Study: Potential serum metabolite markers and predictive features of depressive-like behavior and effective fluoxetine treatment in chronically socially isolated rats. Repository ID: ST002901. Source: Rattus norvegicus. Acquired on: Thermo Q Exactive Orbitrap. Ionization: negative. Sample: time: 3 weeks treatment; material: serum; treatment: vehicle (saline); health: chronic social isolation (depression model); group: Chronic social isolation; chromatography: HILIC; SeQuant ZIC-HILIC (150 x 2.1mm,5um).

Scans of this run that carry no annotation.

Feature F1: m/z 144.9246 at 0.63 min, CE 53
75.3934 -> 1000
54.0907 -> 974
59.6965 -> 908
127.1571 -> 905

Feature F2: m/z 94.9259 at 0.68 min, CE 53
66.7604 -> 1000
53.1979 -> 931
68.3032 -> 897

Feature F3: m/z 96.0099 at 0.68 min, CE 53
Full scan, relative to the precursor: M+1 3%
91.9765 -> 1000
91.9713 -> 635
68.0140 -> 593
50.0032 -> 507

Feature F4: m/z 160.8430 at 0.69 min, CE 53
91.9769 -> 1000
91.9721 -> 688
97.3374 -> 467
50.0722 -> 421
81.5071 -> 406

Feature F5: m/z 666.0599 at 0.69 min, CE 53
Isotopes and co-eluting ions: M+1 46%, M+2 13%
166.2587 -> 1000
261.7693 -> 905
216.1858 -> 904
232.8084 -> 872
108.2206 -> 717
60.3390 -> 681

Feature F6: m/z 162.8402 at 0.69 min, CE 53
110.6088 -> 1000
73.1758 -> 928
91.9737 -> 918
61.9883 -> 860
65.6793 -> 831

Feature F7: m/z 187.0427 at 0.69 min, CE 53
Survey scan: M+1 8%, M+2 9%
115.0221 -> 1000
177.0285 -> 542
50.0452 -> 459
53.9942 -> 413

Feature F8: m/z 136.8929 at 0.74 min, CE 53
136.8930 -> 1000
93.0353 -> 955
99.9270 -> 606
125.9685 -> 591
65.0017 -> 548
75.9024 -> 536
67.0121 -> 516

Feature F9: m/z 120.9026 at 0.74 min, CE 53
52.6770 -> 1000
64.7304 -> 965
73.9501 -> 905

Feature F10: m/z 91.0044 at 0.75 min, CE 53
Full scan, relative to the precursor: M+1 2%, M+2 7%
80.3613 -> 1000
54.6163 -> 872
74.3637 -> 858

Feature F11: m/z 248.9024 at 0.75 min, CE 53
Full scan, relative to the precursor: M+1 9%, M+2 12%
248.9019 -> 1000
173.9112 -> 193
119.6570 -> 164
60.7410 -> 161
126.7797 -> 152
78.4922 -> 145
158.6072 -> 145
78.4871 -> 135
56.7206 -> 132

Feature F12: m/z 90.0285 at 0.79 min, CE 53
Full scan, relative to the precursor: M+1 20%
90.0286 -> 1000
68.7712 -> 254
75.3038 -> 249
53.4752 -> 231

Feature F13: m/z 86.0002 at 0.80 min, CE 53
86.0001 -> 1000
74.8484 -> 238
63.0371 -> 226
80.0406 -> 208
50.7933 -> 183
53.8818 -> 179

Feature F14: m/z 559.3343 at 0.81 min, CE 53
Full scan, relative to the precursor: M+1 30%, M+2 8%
96.9611 -> 1000
279.1634 -> 561
79.9577 -> 374
95.9532 -> 189

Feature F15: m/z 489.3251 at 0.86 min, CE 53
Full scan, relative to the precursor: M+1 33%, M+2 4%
96.9611 -> 1000
489.3258 -> 286
79.9578 -> 261
95.9533 -> 127
409.3692 -> 41

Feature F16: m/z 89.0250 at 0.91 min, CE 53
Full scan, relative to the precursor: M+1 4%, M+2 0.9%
89.0250 -> 1000
71.0139 -> 28
53.9830 -> 11
53.9855 -> 10

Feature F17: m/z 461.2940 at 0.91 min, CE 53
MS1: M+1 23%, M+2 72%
96.9610 -> 1000
461.2928 -> 287
79.9577 -> 280
63.9623 -> 109
95.9532 -> 93
338.7958 -> 90
94.1286 -> 83
78.0096 -> 79
78.9887 -> 68

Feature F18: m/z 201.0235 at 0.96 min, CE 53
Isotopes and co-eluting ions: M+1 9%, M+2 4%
121.0673 -> 1000
201.0235 -> 506
79.9577 -> 376
106.0437 -> 267

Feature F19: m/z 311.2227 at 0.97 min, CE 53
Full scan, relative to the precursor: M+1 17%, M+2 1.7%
183.0129 -> 1000
119.0516 -> 657
79.9577 -> 412
311.2226 -> 384
249.2226 -> 144
197.0286 -> 83
293.2123 -> 41

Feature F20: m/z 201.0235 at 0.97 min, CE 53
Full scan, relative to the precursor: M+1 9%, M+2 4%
122.0707 -> 1000
79.9577 -> 406
107.0470 -> 233
121.0673 -> 106
106.0436 -> 60

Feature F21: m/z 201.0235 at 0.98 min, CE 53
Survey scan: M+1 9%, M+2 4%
121.0672 -> 1000
81.9535 -> 329
106.0436 -> 288
123.0732 -> 87

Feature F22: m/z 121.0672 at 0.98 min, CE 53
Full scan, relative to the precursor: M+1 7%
121.0673 -> 1000
106.0438 -> 300
108.0231 -> 72
71.3624 -> 18

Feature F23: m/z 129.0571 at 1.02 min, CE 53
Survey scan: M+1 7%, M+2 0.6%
129.0571 -> 1000
85.0667 -> 49
81.9704 -> 37

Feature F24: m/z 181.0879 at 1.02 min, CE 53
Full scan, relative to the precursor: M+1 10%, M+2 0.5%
137.0984 -> 1000
181.0879 -> 146
69.0345 -> 59

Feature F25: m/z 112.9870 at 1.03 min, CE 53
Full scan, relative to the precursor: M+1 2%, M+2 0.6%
68.9958 -> 1000
112.9870 -> 45

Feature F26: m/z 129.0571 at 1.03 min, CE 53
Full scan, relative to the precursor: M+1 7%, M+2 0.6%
85.0665 -> 1000
69.0347 -> 140
87.0460 -> 92

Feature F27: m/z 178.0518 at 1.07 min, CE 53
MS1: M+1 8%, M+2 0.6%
134.0623 -> 1000
178.0520 -> 961
91.9745 -> 456
80.9076 -> 414

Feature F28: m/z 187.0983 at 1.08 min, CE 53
107.0515 -> 1000
79.9577 -> 230
161.9393 -> 142
80.0495 -> 122

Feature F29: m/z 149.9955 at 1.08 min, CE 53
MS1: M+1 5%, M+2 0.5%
149.9958 -> 1000
106.0059 -> 673
122.0934 -> 256
115.8166 -> 244
116.4055 -> 220
119.2262 -> 215
103.2894 -> 206
113.3886 -> 198
90.4965 -> 183
69.4140 -> 181
52.2655 -> 174

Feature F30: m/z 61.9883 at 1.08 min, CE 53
61.9883 -> 1000
